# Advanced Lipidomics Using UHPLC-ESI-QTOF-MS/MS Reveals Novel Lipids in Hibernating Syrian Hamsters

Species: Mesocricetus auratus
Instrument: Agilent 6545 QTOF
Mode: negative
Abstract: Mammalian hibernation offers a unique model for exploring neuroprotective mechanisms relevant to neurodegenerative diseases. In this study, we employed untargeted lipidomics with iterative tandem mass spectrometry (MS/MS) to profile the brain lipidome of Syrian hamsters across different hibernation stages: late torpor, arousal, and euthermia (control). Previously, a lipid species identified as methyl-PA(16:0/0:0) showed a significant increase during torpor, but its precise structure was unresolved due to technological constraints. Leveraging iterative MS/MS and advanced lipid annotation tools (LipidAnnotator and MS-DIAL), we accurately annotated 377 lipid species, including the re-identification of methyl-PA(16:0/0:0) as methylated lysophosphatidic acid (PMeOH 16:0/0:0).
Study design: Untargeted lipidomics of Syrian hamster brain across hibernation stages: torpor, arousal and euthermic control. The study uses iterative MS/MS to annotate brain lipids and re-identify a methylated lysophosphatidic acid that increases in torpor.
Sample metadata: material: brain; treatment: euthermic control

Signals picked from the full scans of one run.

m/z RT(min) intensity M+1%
713.572 12.07 5.9e4 45
980.018 12.07 5.8e5 -
706.635 12.07 3.1e4 42
367.357 12.07 1.3e4 31
956.706 12.08 1.6e4 52
651.604 12.08 1.5e4 47
814.678 12.09 2.0e5 46
874.701 12.09 6.3e4 45
877.673 12.09 4.0e4 43
850.654 12.09 3.9e4 49
451.451 12.09 2.7e4 34
705.567 12.09 2.1e4 46
982.020 12.09 1.7e4 -
756.592 12.10 3.6e5 50
852.692 12.10 6.3e4 49
838.594 12.10 6.1e4 47
731.582 12.10 3.3e4 42
986.757 12.10 2.5e4 63
920.597 12.10 1.8e4 54
912.713 12.10 1.2e4 60
718.634 12.10 1.1e4 54
915.688 12.10 9.9e3 55
1584.276 12.11 3.0e4 103
1012.773 12.11 1.2e4 70
1610.290 12.11 1.1e4 113
826.679 12.12 1.1e6 52
886.700 12.12 2.4e5 51
889.674 12.12 2.0e5 50
862.655 12.12 1.6e5 48
782.607 12.12 1.6e5 47
968.702 12.12 6.3e4 52
687.556 12.12 4.2e4 44
940.670 12.12 3.6e4 55
908.680 12.12 2.4e4 50
1028.767 12.12 1.5e4 58
986.660 12.12 1.3e4 62
1050.704 12.12 1.2e4 66
958.628 12.12 1.0e4 66
864.609 12.12 2.4e4 52
637.540 12.12 1.7e4 51
1054.783 12.12 9.5e3 61
946.614 12.13 8.9e3 55
663.556 12.14 6.8e4 39
655.551 12.14 6.0e4 39
808.620 12.14 1.2e4 54
775.612 12.15 4.2e4 56
421.296 12.15 1.3e4 33
858.702 12.15 1.1e4 61
277.183 12.16 9.6e3 -
681.568 12.17 3.3e5 -
657.523 12.17 1.9e4 41
638.608 12.17 1.6e4 37
896.718 12.17 1.1e4 60
810.682 12.17 3.8e4 52
846.658 12.17 3.1e4 52
873.680 12.17 2.8e4 48
708.587 12.17 1.6e4 -
682.589 12.18 1.8e5 51
870.704 12.18 1.8e5 49
952.706 12.18 1.8e4 55
706.637 12.19 2.8e6 46
709.612 12.19 2.9e5 47
760.607 12.19 1.0e5 42
646.614 12.19 7.7e4 38
778.570 12.19 1.5e4 54
806.596 12.19 1.4e4 66
730.645 12.19 1.3e4 53
712.640 12.19 1.1e4 42
930.884 12.19 9.6e3 64
902.854 12.19 9.5e3 65
656.573 12.19 8.8e3 43
680.620 12.20 1.7e5 47
970.717 12.21 2.9e4 56
828.694 12.22 3.3e5 51
888.714 12.22 8.5e4 51
864.670 12.22 7.7e4 46
891.689 12.22 6.2e4 50
942.684 12.22 1.2e4 53
910.695 12.22 1.0e4 55
1052.719 12.22 9.6e3 57
831.657 12.23 4.0e4 50
857.672 12.23 2.7e4 51
834.632 12.23 1.1e4 52
555.513 12.23 8.9e3 38
840.692 12.24 2.6e4 53
770.606 12.24 1.2e4 50
796.622 12.24 1.1e4 54
1028.769 12.25 1.4e4 67
395.388 12.25 1.0e4 32
988.772 12.26 1.1e4 66
938.757 12.27 1.2e4 62
872.719 12.28 9.3e4 58
964.773 12.28 3.3e4 54
848.674 12.28 2.9e4 51
875.695 12.28 2.7e4 54
812.697 12.28 1.9e4 51
465.466 12.28 1.9e4 36
954.722 12.28 8.9e3 63
990.788 12.29 1.0e4 59
708.651 12.30 2.3e5 44
711.625 12.30 2.9e4 45
684.606 12.30 1.4e4 70
762.622 12.30 1.3e4 46
715.588 12.31 4.0e4 43
682.634 12.31 2.7e4 40
720.650 12.32 5.2e4 47
723.625 12.32 1.1e4 51
726.660 12.33 1.8e4 48
694.635 12.34 6.2e4 40
697.610 12.34 1.3e4 51
784.622 12.36 3.9e4 48
810.637 12.36 1.9e4 48
854.708 12.36 9.2e3 56
866.623 12.36 8.8e3 55
665.572 12.40 3.9e4 41
691.588 12.41 9.2e4 41
709.598 12.43 7.2e4 39
683.582 12.43 1.8e4 48
685.554 12.43 8.9e3 40
735.613 12.44 1.3e4 49
1056.799 12.45 1.1e4 70
696.649 12.46 8.9e3 41
992.804 12.46 2.7e4 61
734.666 12.46 9.7e3 58
966.788 12.47 1.4e4 65
666.639 12.47 1.1e4 49
479.482 12.48 1.8e4 34
708.651 12.49 8.6e4 46
711.624 12.49 1.8e4 45
710.666 12.61 1.2e4 49
493.497 12.67 9.3e3 41
719.618 12.69 2.1e4 47
994.819 12.69 9.0e3 57
693.603 12.70 3.1e4 46
737.629 12.73 1.3e4 49
981.019 12.76 1.2e5 -
778.590 12.89 1.1e4 -
255.232 14.20 1.4e5 17
311.167 14.45 1.6e4 -
325.183 14.49 1.8e4 -
339.198 16.79 1.3e4 -
141.016 17.94 7.5e4 -
100.933 17.94 6.3e4 -
387.025 17.95 1.9e4 -
305.022 17.95 1.4e4 -
469.027 17.96 1.7e4 15
511.016 17.96 1.6e4 13
593.019 17.96 1.5e4 17
799.012 17.96 1.1e4 16
675.022 17.96 9.8e3 20
347.010 17.96 9.2e3 -
119.924 17.99 9.2e3 -
118.924 18.00 8.6e4 -
122.969 18.00 6.2e4 -
126.058 18.01 9.3e3 -
127.054 18.02 3.5e4 4
152.992 18.04 1.5e4 -
102.976 18.06 2.1e4 -
